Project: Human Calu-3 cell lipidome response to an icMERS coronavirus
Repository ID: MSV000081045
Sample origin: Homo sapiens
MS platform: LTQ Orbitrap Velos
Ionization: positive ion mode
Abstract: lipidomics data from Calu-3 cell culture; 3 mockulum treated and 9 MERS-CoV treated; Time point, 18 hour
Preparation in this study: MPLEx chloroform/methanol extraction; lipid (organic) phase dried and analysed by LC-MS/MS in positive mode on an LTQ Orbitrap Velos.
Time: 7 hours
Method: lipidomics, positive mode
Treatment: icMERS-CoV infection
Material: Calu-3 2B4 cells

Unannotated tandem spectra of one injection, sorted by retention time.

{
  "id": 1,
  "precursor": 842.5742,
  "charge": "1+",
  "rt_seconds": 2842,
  "mz": [463.344, 487.398, 492.428, 500.662, 518.263, 643.668, 657.732, 659.532, 741.502, 783.435, 784.667, 807.693, 824.784, 825.595],
  "y": [159, 148, 77, 113, 102, 109, 999, 206, 641, 119, 103, 75, 368, 72]
}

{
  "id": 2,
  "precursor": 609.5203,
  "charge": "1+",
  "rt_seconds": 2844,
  "mz": [141.117, 155.071, 225.177, 263.271, 281.259, 293.247, 355.104, 369.367, 549.514, 551.619, 553.592, 573.621, 591.573, 592.548],
  "y": [131, 150, 249, 115, 731, 117, 999, 189, 235, 156, 122, 206, 891, 460]
}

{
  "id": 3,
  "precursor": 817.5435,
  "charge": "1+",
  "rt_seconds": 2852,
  "mz": [203.074, 219.113, 461.340, 526.409, 535.673, 576.262, 632.591, 688.418, 742.873, 743.848, 744.543, 757.693, 799.497, 800.730],
  "y": [79, 999, 48, 115, 94, 153, 177, 290, 41, 167, 678, 45, 79, 92]
}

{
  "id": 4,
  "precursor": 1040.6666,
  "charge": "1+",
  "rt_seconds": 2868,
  "mz": [536.639, 554.574, 666.616, 698.688, 768.691, 819.519, 860.779, 878.678, 929.714, 955.785, 966.700, 982.492, 1022.749, 1023.749],
  "y": [283, 35, 25, 65, 24, 27, 144, 103, 20, 87, 32, 25, 999, 22]
}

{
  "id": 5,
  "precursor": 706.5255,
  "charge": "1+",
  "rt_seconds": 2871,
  "mz": [184.073, 185.077, 186.078],
  "y": [999, 243, 114]
}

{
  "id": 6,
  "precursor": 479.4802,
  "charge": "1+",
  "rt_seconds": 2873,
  "mz": [109.041, 111.126, 123.026, 125.060, 137.036, 151.066, 165.121, 179.145, 193.132, 389.475, 407.433, 425.439, 461.505, 462.501],
  "y": [340, 304, 355, 344, 371, 634, 300, 254, 527, 869, 999, 263, 825, 218]
}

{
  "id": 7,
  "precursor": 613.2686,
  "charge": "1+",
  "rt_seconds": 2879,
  "mz": [239.180, 327.346, 340.062, 593.629, 594.577, 596.214],
  "y": [583, 178, 289, 22, 31, 999]
}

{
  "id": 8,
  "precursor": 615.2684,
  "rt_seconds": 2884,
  "mz": [239.139, 240.154, 241.147, 327.290, 328.285, 329.338, 340.054, 340.988, 342.037, 596.701, 598.068, 598.763],
  "y": [274, 113, 98, 183, 225, 31, 67, 59, 140, 71, 999, 21]
}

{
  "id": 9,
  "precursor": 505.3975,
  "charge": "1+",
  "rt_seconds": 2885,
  "mz": [266.258, 379.262, 393.338, 407.401, 443.544, 444.374, 445.217, 447.298, 449.325, 460.506, 463.539, 487.584, 488.507, 496.893],
  "y": [84, 51, 53, 59, 116, 52, 166, 63, 128, 50, 86, 999, 339, 461]
}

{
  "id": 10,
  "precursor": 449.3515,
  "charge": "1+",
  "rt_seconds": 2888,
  "mz": [99.020, 141.031, 142.072, 148.924, 149.935, 150.956, 166.931, 289.272, 290.174, 291.131, 307.223, 308.167, 309.185, 431.414],
  "y": [282, 757, 658, 553, 450, 219, 158, 307, 860, 999, 172, 580, 603, 381]
}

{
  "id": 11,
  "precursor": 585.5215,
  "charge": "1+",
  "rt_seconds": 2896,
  "mz": [157.089, 171.040, 199.117, 203.132, 213.178, 225.242, 269.245, 271.249, 287.247, 353.372, 473.479, 529.437, 567.606, 568.602],
  "y": [30, 44, 27, 105, 29, 33, 327, 48, 76, 62, 80, 999, 72, 63]
}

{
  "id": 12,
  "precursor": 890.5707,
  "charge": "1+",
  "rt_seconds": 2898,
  "mz": [184.070, 193.193, 286.990, 287.993, 305.001, 444.820, 501.050, 728.459],
  "y": [25, 21, 999, 134, 32, 22, 21, 24]
}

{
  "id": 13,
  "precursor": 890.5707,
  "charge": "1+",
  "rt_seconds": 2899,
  "mz": [283.058, 286.906, 287.955, 429.147, 465.316, 630.777, 648.512, 649.592, 705.627, 728.596, 803.576, 830.715, 872.645, 873.630],
  "y": [45, 999, 130, 59, 39, 33, 44, 47, 41, 39, 110, 102, 298, 57]
}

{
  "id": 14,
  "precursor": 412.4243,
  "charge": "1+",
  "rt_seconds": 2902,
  "mz": [122.993, 217.146, 218.081, 300.359, 301.202, 325.362, 351.349, 352.365, 353.235, 370.328, 376.458, 384.418, 394.444, 395.425],
  "y": [61, 119, 110, 342, 563, 85, 67, 288, 75, 47, 73, 71, 999, 690]
}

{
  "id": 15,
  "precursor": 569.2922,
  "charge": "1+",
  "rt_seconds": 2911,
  "mz": [401.106, 457.169, 513.231],
  "y": [181, 999, 154]
}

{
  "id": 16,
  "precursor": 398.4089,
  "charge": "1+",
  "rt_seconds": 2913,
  "mz": [170.213, 199.073, 233.151, 268.317, 299.085, 310.359, 338.328, 339.240, 340.326, 341.208, 354.421, 369.209, 380.437, 381.394],
  "y": [59, 126, 47, 77, 873, 90, 181, 62, 78, 67, 258, 60, 999, 473]
}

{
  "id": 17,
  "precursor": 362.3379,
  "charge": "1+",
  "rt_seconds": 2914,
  "mz": [149.075, 219.233, 262.012, 272.224, 281.008, 302.166, 305.104, 317.940, 320.212, 326.389, 334.214, 343.156, 344.279, 345.285],
  "y": [158, 131, 141, 131, 135, 289, 165, 250, 284, 237, 140, 150, 999, 572]
}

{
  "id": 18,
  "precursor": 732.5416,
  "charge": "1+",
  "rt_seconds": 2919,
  "mz": [183.993, 185.013, 185.962, 714.689],
  "y": [999, 272, 124, 28]
}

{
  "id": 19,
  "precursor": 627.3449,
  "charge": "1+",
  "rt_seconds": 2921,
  "mz": [271.284, 314.921, 339.370, 340.291, 341.345, 342.380, 343.380, 345.379, 553.497, 567.437, 569.556, 608.567, 609.525, 610.541],
  "y": [98, 461, 999, 194, 424, 445, 133, 232, 129, 103, 156, 109, 390, 247]
}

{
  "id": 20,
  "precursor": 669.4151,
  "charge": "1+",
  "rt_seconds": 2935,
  "mz": [283.060, 340.149, 421.185, 567.441, 593.446, 609.411, 611.361, 613.362, 623.606, 624.600, 633.608, 650.651, 651.554, 652.485],
  "y": [85, 94, 75, 74, 157, 210, 954, 549, 76, 150, 113, 147, 999, 200]
}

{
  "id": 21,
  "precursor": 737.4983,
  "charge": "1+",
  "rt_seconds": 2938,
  "mz": [184.067, 482.511, 483.505, 552.613, 596.724, 639.635, 675.743, 676.935, 677.731, 678.673, 679.752, 718.780, 719.744, 720.639],
  "y": [881, 554, 506, 130, 999, 457, 137, 161, 179, 172, 265, 290, 722, 156]
}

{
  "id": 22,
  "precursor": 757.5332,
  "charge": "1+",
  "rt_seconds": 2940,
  "mz": [155.010, 184.073, 185.077, 186.077, 265.253, 339.289],
  "y": [112, 999, 173, 76, 45, 177]
}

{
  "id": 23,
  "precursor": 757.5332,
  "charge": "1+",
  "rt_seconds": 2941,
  "mz": [184.051, 265.332, 281.128, 339.306, 419.257, 603.465, 612.549, 665.657, 683.646, 697.696, 698.634, 699.846, 739.649, 740.607],
  "y": [190, 43, 25, 999, 105, 26, 25, 37, 101, 32, 93, 37, 557, 37]
}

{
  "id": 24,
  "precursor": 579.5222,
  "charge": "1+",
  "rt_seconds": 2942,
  "mz": [135.035, 149.086, 151.089, 239.239, 240.239, 247.262, 248.262, 265.276, 266.265, 267.253, 321.320, 322.337, 504.610, 561.717],
  "y": [111, 86, 88, 468, 401, 212, 192, 999, 985, 121, 213, 278, 237, 83]
}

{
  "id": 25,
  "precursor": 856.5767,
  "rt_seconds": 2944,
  "mz": [184.031, 184.988, 186.013, 552.429, 671.748, 746.605, 785.401, 796.769, 797.796, 820.806, 821.792, 838.817, 839.834, 844.431],
  "y": [999, 202, 102, 39, 60, 31, 36, 57, 43, 39, 34, 245, 72, 47]
}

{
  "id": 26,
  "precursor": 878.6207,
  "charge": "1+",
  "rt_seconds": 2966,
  "mz": [536.504, 554.595, 698.741, 818.735, 819.635, 820.801, 860.681, 861.661],
  "y": [351, 49, 28, 51, 40, 50, 999, 57]
}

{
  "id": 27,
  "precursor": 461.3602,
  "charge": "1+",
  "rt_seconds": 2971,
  "mz": [82.995, 85.056, 99.049, 113.054, 141.040, 148.948, 155.066, 289.133, 301.075, 303.112, 307.149, 321.183, 443.436],
  "y": [43, 383, 452, 112, 785, 128, 694, 910, 20, 999, 358, 315, 51]
}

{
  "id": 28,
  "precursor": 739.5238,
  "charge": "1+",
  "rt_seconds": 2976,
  "mz": [154.937, 210.995, 247.202, 265.258, 285.253, 303.305, 321.304, 401.298, 419.289, 457.324, 475.356, 529.587, 603.623, 722.475],
  "y": [170, 219, 209, 752, 189, 502, 226, 317, 303, 234, 383, 92, 999, 141]
}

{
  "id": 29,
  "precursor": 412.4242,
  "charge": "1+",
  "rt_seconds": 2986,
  "mz": [216.961, 218.025, 301.182, 338.392, 352.326, 353.325, 354.365, 394.427, 395.296],
  "y": [37, 33, 123, 31, 34, 25, 24, 999, 108]
}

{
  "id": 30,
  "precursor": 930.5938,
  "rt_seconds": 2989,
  "mz": [286.982, 469.362, 470.360, 483.393, 484.420, 485.076, 648.382, 651.667, 653.694, 759.831, 868.799, 871.007, 912.169, 912.928],
  "y": [88, 895, 758, 999, 912, 24, 35, 51, 30, 32, 26, 22, 38, 160]
}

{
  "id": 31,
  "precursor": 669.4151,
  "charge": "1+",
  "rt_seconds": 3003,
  "mz": [250.280, 488.904, 489.693, 557.390, 575.644, 593.393, 609.385, 611.436, 612.363, 613.315, 633.657, 650.621, 651.599, 652.562],
  "y": [58, 53, 101, 40, 64, 52, 67, 999, 60, 177, 43, 91, 325, 94]
}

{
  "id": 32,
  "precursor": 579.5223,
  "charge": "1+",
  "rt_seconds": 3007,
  "mz": [135.046, 151.082, 239.217, 240.218, 247.232, 248.223, 265.259, 266.250, 267.238, 321.288, 322.315, 323.296, 467.389, 504.574],
  "y": [119, 120, 523, 398, 185, 225, 917, 999, 119, 303, 460, 120, 239, 343]
}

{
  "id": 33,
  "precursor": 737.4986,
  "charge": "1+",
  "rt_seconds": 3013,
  "mz": [126.102, 184.073, 185.077, 299.143, 327.174, 345.185, 605.377, 639.440, 661.438],
  "y": [20, 999, 141, 26, 72, 29, 39, 478, 32]
}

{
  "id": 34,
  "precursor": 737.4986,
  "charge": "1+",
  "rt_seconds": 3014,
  "mz": [183.997, 184.987, 639.540, 678.769, 679.598, 718.721, 719.613],
  "y": [560, 67, 999, 34, 283, 21, 65]
}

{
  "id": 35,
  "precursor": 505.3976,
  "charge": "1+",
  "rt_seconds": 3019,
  "mz": [281.063, 405.499, 417.432, 429.492, 433.474, 435.465, 445.490, 447.471, 449.462, 463.531, 469.514, 487.464, 488.466, 497.184],
  "y": [36, 53, 35, 42, 33, 33, 42, 130, 42, 35, 64, 999, 169, 65]
}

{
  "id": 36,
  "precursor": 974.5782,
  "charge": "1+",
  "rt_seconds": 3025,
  "mz": [341.700, 607.560, 627.582, 714.704, 748.753, 780.586, 788.732, 789.662, 830.665, 831.703, 846.818, 915.742, 916.825, 956.763],
  "y": [71, 76, 768, 79, 107, 999, 287, 537, 99, 78, 72, 101, 954, 604]
}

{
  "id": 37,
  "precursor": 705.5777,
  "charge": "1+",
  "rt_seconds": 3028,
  "mz": [125.000, 184.073, 185.077, 186.077],
  "y": [27, 999, 266, 113]
}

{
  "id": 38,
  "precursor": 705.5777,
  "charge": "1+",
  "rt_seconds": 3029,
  "mz": [184.086, 184.999, 186.000, 686.685, 687.676],
  "y": [999, 225, 43, 103, 55]
}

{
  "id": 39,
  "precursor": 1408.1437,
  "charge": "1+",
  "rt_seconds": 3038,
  "mz": [685.755, 686.781, 703.818, 704.722, 705.682, 717.740, 718.738, 886.808, 887.775, 888.741],
  "y": [25, 25, 832, 999, 226, 36, 41, 503, 723, 213]
}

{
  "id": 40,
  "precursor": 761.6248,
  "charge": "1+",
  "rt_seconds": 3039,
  "mz": [184.066, 185.007, 504.905, 523.488, 576.615, 577.659, 578.750, 620.658, 663.601, 664.624, 702.587, 703.692, 743.758, 744.880],
  "y": [999, 101, 133, 222, 495, 143, 91, 177, 191, 130, 441, 490, 375, 146]
}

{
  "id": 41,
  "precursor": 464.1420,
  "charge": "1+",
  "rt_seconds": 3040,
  "mz": [147.065, 149.044, 151.041, 184.073, 223.064, 225.044, 225.098, 341.018, 342.018, 343.015, 359.029, 360.027, 361.026, 431.086],
  "y": [77, 187, 74, 176, 44, 44, 46, 210, 219, 999, 100, 83, 596, 307]
}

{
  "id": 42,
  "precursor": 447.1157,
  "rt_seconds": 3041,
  "mz": [147.066, 149.023, 149.045, 149.062, 151.042, 225.043, 326.986, 341.017, 342.017, 343.015, 359.028, 360.030, 361.026, 431.085],
  "y": [79, 98, 201, 41, 69, 32, 39, 181, 178, 999, 102, 107, 596, 153]
}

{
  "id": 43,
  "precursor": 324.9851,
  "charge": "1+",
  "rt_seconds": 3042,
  "mz": [123.119, 152.129, 165.136, 233.244, 237.273, 249.171, 253.225, 265.195, 267.279, 269.285, 271.297, 279.300, 283.335, 307.285],
  "y": [148, 46, 76, 64, 54, 51, 58, 283, 56, 126, 54, 64, 85, 999]
}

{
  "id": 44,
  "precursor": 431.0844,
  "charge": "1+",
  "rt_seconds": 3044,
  "mz": [341.069, 342.060, 343.030, 358.983, 360.053, 361.004],
  "y": [163, 179, 999, 34, 33, 153]
}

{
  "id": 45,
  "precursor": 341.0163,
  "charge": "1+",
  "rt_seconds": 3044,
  "mz": [73.064, 81.074, 95.078, 96.999, 108.991, 111.056, 123.061, 137.045, 267.288, 285.282, 323.352, 324.982, 325.973, 327.061],
  "y": [24, 54, 66, 50, 57, 25, 32, 27, 58, 131, 43, 999, 46, 38]
}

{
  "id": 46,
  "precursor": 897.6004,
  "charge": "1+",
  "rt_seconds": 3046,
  "mz": [343.374, 613.412, 637.776, 654.914, 703.763, 713.694, 786.388, 799.746, 810.582, 811.647, 853.703, 866.501, 867.707, 879.818],
  "y": [134, 97, 324, 85, 999, 129, 104, 141, 91, 181, 150, 99, 124, 344]
}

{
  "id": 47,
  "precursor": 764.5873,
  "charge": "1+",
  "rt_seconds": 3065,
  "mz": [184.023, 577.734, 578.653, 579.659, 623.620, 666.605, 706.041, 706.684],
  "y": [111, 88, 115, 566, 228, 121, 37, 999]
}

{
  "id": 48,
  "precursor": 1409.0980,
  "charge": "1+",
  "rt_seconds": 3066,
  "mz": [685.684, 703.641, 704.659, 706.596, 707.585, 717.620, 720.626, 721.642, 889.647, 890.639],
  "y": [21, 617, 290, 726, 311, 31, 76, 39, 999, 484]
}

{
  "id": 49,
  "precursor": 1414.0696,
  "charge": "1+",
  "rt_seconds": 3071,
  "mz": [706.766, 707.639, 708.602, 720.742, 721.698, 722.681, 889.703, 890.728, 891.718, 1354.171, 1355.147],
  "y": [874, 999, 202, 132, 150, 32, 49, 72, 20, 39, 20]
}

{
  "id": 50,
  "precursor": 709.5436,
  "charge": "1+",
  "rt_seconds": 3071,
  "mz": [125.000, 184.073, 185.077, 186.078, 187.081],
  "y": [31, 999, 345, 256, 30]
}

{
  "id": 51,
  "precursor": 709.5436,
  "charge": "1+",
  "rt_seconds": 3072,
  "mz": [184.022, 185.010, 186.000],
  "y": [999, 355, 189]
}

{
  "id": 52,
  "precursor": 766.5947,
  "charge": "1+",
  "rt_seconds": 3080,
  "mz": [95.085, 109.101, 121.101, 125.000, 135.117, 146.982, 155.010, 184.073, 185.077, 186.078, 328.158, 561.487, 583.471, 668.459],
  "y": [67, 39, 26, 56, 25, 520, 21, 999, 105, 33, 22, 120, 93, 138]
}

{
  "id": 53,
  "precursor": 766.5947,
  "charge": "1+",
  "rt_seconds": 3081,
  "mz": [184.083, 583.600, 623.681, 624.723, 625.599, 668.594, 706.935, 707.601, 708.651, 728.649, 748.678, 749.685],
  "y": [64, 173, 24, 52, 339, 130, 46, 999, 619, 20, 29, 38]
}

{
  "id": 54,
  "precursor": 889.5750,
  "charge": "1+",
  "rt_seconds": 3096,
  "mz": [147.121, 184.073, 243.027, 271.241, 289.252, 317.063, 335.070, 341.304, 345.279, 363.292, 436.719, 609.141, 629.552, 802.549],
  "y": [52, 999, 80, 116, 296, 134, 73, 168, 344, 83, 51, 55, 336, 52]
}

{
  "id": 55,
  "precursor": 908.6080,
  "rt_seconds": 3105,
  "mz": [283.022, 359.357, 364.372, 375.335, 548.465, 581.663, 627.765, 629.661, 630.718, 649.641, 722.626, 723.649, 738.602, 890.848],
  "y": [123, 83, 158, 36, 38, 53, 47, 173, 52, 442, 999, 42, 52, 71]
}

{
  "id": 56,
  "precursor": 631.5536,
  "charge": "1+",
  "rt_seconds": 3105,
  "mz": [145.007, 163.088, 189.121, 267.224, 268.223, 271.225, 272.227, 289.241, 290.240, 342.326, 345.313, 346.314, 347.300, 556.619],
  "y": [115, 214, 123, 207, 151, 154, 163, 272, 242, 125, 699, 999, 151, 214]
}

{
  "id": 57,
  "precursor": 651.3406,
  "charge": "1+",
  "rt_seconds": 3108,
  "mz": [277.231, 295.229, 321.996, 341.370, 371.155, 632.494, 634.224],
  "y": [99, 926, 459, 46, 29, 48, 999]
}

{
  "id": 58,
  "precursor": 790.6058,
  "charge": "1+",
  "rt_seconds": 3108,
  "mz": [183.983, 603.628, 604.633, 605.600, 606.203, 649.570, 692.525, 732.592, 772.694],
  "y": [221, 66, 109, 607, 22, 399, 60, 999, 39]
}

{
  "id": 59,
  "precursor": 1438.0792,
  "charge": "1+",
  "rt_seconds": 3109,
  "mz": [706.663, 707.625, 720.672, 732.660, 733.615, 746.687, 889.684, 915.789, 1379.110],
  "y": [921, 43, 139, 999, 56, 147, 54, 58, 56]
}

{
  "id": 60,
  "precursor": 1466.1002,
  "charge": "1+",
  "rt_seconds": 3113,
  "mz": [732.718, 733.695, 734.647, 746.705, 747.713, 748.690, 915.703, 916.745, 917.722, 1407.144],
  "y": [642, 999, 559, 96, 152, 85, 29, 59, 45, 57]
}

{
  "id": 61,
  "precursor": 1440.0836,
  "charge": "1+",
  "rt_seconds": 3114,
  "mz": [98.984, 125.000, 184.073, 185.077, 186.078],
  "y": [36, 110, 999, 113, 21]
}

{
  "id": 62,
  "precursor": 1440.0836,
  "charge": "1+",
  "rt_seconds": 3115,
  "mz": [706.666, 707.641, 708.633, 720.638, 721.665, 732.664, 733.629, 734.598, 746.661, 747.653, 889.639, 890.678, 916.694, 1380.071],
  "y": [859, 917, 161, 126, 136, 868, 999, 208, 127, 146, 44, 58, 69, 83]
}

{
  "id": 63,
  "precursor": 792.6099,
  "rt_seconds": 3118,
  "mz": [146.982, 184.073, 185.077, 186.078, 587.501, 607.549, 609.484, 651.526, 733.478],
  "y": [107, 999, 130, 55, 51, 22, 216, 60, 105]
}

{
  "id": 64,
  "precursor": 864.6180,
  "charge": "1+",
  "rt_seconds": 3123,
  "mz": [522.676, 540.568, 653.685, 679.116, 679.735, 702.605, 733.646, 763.642, 777.652, 804.590, 805.567, 806.612, 807.426, 846.731],
  "y": [41, 715, 264, 56, 499, 117, 31, 83, 27, 25, 31, 999, 26, 83]
}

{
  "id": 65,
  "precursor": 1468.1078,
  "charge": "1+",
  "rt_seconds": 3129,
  "mz": [125.000, 184.073, 185.077, 186.077],
  "y": [59, 999, 206, 116]
}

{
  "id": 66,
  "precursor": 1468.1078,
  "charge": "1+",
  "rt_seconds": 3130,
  "mz": [732.701, 733.698, 734.672, 735.662, 736.656, 746.631, 747.696, 748.701, 749.679, 750.677, 916.773, 917.771, 918.732, 1409.210],
  "y": [309, 768, 999, 726, 308, 47, 117, 131, 108, 49, 36, 44, 62, 88]
}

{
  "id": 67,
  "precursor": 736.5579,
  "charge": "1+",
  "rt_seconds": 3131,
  "mz": [184.073, 185.077, 186.078, 187.081],
  "y": [999, 224, 245, 59]
}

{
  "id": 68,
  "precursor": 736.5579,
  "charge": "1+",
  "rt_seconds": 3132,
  "mz": [183.990, 184.983, 185.996, 187.055, 677.547],
  "y": [999, 281, 285, 60, 45]
}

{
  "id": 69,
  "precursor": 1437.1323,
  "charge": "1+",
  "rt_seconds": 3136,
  "mz": [704.836, 705.661, 706.574, 719.656, 732.590, 733.596, 746.625, 888.747, 915.633, 916.630],
  "y": [42, 602, 21, 39, 999, 31, 97, 20, 976, 30]
}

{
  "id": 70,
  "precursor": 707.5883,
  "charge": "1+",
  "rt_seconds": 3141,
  "mz": [125.000, 184.073, 185.077, 186.078, 187.081],
  "y": [23, 999, 325, 220, 28]
}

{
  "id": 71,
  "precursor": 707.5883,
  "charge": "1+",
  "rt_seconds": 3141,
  "mz": [184.013, 184.993, 185.991, 689.695, 690.732],
  "y": [999, 350, 210, 28, 37]
}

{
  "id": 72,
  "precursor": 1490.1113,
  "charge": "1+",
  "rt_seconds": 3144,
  "mz": [732.600, 746.615, 756.615, 757.776, 758.630, 772.628, 915.665, 941.660, 1431.049],
  "y": [919, 144, 21, 42, 999, 146, 54, 59, 61]
}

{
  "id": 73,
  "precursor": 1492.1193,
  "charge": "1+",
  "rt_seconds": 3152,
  "mz": [732.695, 733.702, 734.700, 746.734, 747.731, 748.725, 758.735, 759.720, 760.704, 772.673, 773.723, 774.709, 942.758, 1433.230],
  "y": [627, 910, 462, 88, 149, 70, 618, 999, 582, 85, 143, 82, 62, 95]
}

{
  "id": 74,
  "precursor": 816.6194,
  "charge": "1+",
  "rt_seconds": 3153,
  "mz": [183.957, 629.629, 630.633, 631.636, 633.604, 675.693, 718.560, 756.622, 757.537, 758.595, 798.564, 799.733],
  "y": [162, 188, 163, 999, 99, 34, 170, 30, 476, 260, 48, 102]
}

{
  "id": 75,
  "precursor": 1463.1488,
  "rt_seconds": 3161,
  "mz": [704.862, 705.780, 719.789, 758.676, 759.633, 772.733, 941.725, 1404.348],
  "y": [52, 552, 33, 999, 38, 108, 971, 33]
}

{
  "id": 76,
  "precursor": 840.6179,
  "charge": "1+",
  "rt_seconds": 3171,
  "mz": [629.664, 641.676, 653.621, 654.653, 655.649, 699.443, 782.611, 822.789],
  "y": [66, 67, 93, 146, 999, 27, 956, 26]
}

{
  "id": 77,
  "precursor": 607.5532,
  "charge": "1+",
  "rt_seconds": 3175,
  "mz": [135.016, 151.131, 247.245, 248.246, 249.276, 265.257, 266.268, 267.280, 268.269, 321.321, 322.320, 323.319, 532.640, 533.631],
  "y": [83, 97, 187, 190, 104, 999, 965, 531, 350, 229, 264, 91, 266, 114]
}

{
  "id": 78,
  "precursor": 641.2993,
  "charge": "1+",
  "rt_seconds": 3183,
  "mz": [249.286, 267.246, 340.026, 622.124, 623.492, 624.332],
  "y": [59, 851, 377, 34, 192, 999]
}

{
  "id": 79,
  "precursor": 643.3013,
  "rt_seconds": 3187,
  "mz": [267.221, 269.325, 340.118, 341.142, 342.010, 359.441, 624.600, 626.163],
  "y": [364, 140, 65, 63, 152, 54, 75, 999]
}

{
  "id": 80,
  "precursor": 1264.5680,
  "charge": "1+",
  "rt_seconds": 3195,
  "mz": [625.519, 759.713, 780.801, 782.842, 886.692, 1005.058, 1086.522, 1112.672, 1136.667, 1138.956, 1145.644, 1146.895, 1147.698, 1151.136],
  "y": [438, 817, 523, 414, 836, 482, 687, 999, 422, 437, 720, 487, 996, 614]
}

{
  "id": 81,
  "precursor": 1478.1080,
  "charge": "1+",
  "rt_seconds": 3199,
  "mz": [720.595, 734.622, 758.602, 772.645, 903.624, 941.647, 1419.051],
  "y": [875, 134, 999, 147, 54, 69, 58]
}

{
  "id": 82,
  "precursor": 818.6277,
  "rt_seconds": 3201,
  "mz": [184.005, 605.710, 606.763, 607.686, 633.748, 635.739, 649.691, 677.796, 720.615, 758.725, 759.647, 760.753, 775.588, 800.759],
  "y": [826, 229, 194, 596, 883, 137, 421, 146, 260, 232, 999, 565, 83, 280]
}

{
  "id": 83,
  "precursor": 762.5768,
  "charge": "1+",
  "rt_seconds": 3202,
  "mz": [125.000, 184.073, 185.077, 186.078, 187.081],
  "y": [21, 999, 183, 190, 36]
}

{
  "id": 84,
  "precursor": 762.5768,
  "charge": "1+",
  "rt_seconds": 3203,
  "mz": [184.007, 185.011, 186.020, 187.087, 577.689, 703.594, 719.599, 744.698],
  "y": [999, 286, 237, 60, 49, 80, 22, 79]
}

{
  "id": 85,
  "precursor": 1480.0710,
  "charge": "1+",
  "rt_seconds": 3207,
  "mz": [720.606, 721.637, 722.627, 734.653, 735.687, 736.809, 758.687, 759.660, 760.713, 773.628, 774.680, 904.782, 942.824, 1421.199],
  "y": [587, 973, 484, 93, 133, 76, 542, 999, 659, 215, 147, 122, 75, 89]
}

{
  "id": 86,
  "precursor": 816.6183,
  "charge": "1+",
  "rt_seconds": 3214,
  "mz": [109.101, 111.117, 184.073, 280.944, 309.997, 605.551, 631.559, 633.509, 718.484, 757.505],
  "y": [25, 25, 999, 28, 24, 269, 78, 42, 100, 40]
}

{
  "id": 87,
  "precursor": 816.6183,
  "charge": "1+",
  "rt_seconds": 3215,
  "mz": [183.960, 605.654, 617.715, 629.700, 630.683, 631.651, 632.346, 675.685, 718.605, 756.618, 757.606, 758.675, 773.573, 799.721],
  "y": [118, 748, 51, 127, 112, 999, 34, 45, 171, 49, 283, 371, 25, 37]
}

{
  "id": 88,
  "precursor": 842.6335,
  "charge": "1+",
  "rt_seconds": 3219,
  "mz": [184.014, 560.470, 631.765, 655.698, 656.695, 657.689, 659.709, 744.767, 782.704, 783.693, 784.715, 824.727],
  "y": [321, 27, 26, 112, 166, 999, 21, 29, 29, 99, 338, 65]
}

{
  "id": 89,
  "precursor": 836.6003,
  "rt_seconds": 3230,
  "mz": [183.946, 184.964, 185.940, 207.971, 629.700, 651.570, 738.527, 749.543, 754.588],
  "y": [999, 243, 72, 26, 31, 399, 26, 67, 24]
}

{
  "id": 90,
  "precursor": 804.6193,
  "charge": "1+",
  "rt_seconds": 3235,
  "mz": [95.085, 97.101, 102.055, 109.101, 125.000, 146.982, 184.073, 265.253, 313.274, 339.289, 599.502, 605.550, 621.485, 745.480],
  "y": [43, 27, 53, 35, 21, 194, 999, 44, 31, 22, 62, 495, 351, 46]
}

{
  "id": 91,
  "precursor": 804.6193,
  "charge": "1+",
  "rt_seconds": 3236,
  "mz": [183.994, 605.620, 621.604, 744.772, 745.593, 746.658],
  "y": [29, 999, 35, 40, 210, 463]
}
